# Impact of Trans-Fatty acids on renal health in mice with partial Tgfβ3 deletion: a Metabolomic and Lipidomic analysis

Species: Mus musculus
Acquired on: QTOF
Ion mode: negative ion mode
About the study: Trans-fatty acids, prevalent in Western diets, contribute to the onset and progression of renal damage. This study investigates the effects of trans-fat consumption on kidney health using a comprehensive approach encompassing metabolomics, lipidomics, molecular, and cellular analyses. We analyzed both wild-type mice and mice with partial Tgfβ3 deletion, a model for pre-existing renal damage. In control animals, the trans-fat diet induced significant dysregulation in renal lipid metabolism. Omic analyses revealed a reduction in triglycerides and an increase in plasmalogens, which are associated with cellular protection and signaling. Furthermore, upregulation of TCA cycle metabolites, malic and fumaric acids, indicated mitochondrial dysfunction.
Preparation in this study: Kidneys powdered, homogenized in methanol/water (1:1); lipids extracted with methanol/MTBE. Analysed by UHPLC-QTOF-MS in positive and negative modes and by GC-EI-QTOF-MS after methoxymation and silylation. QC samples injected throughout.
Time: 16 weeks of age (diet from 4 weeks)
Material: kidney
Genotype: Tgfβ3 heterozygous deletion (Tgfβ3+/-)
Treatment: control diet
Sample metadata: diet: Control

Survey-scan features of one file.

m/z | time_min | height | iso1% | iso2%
211.021 | 5.31 | 1.2e3 | - | -
651.104 | 5.33 | 1.8e3 | - | -
845.509 | 5.33 | 1.4e3 | - | -
449.973 | 5.33 | 1.2e3 | - | -
255.010 | 5.35 | 4.8e3 | - | -
235.925 | 5.35 | 2.1e3 | - | -
563.317 | 5.38 | 2.4e3 | 43 | -
537.318 | 5.38 | 1.4e3 | - | -
582.241 | 5.40 | 1.5e3 | - | -
225.004 | 5.40 | 1.3e3 | - | -
225.918 | 5.40 | 1.2e3 | - | -
808.479 | 5.45 | 1.6e3 | 56 | -
550.282 | 5.48 | 2.0e3 | 37 | -
149.908 | 5.50 | 2.4e3 | - | -
325.275 | 5.50 | 1.5e3 | - | -
352.857 | 5.53 | 2.2e3 | - | -
185.884 | 5.53 | 1.3e3 | - | -
670.409 | 5.55 | 2.7e3 | - | -
785.480 | 5.55 | 2.1e3 | - | -
151.923 | 5.55 | 1.9e3 | - | -
165.939 | 5.55 | 1.9e3 | - | -
550.351 | 5.60 | 1.8e3 | - | -
597.398 | 5.60 | 1.6e3 | - | -
784.477 | 5.61 | 4.3e3 | - | -
867.578 | 5.61 | 2.2e3 | - | -
841.506 | 5.63 | 1.3e3 | - | -
145.897 | 5.65 | 1.4e3 | - | -
874.539 | 5.66 | 4.5e3 | 51 | -
852.534 | 5.66 | 1.4e3 | 52 | -
652.101 | 5.66 | 1.3e3 | - | -
919.570 | 5.66 | 1.2e3 | - | -
680.058 | 5.68 | 3.9e3 | - | -
596.393 | 5.70 | 3.5e3 | - | -
221.969 | 5.70 | 1.3e3 | - | -
102.934 | 5.75 | 1.6e3 | - | -
888.502 | 5.75 | 1.2e3 | - | -
447.977 | 5.78 | 3.2e3 | - | -
788.505 | 5.78 | 2.1e3 | - | -
282.011 | 5.80 | 1.7e3 | - | -
374.955 | 5.80 | 1.6e3 | - | -
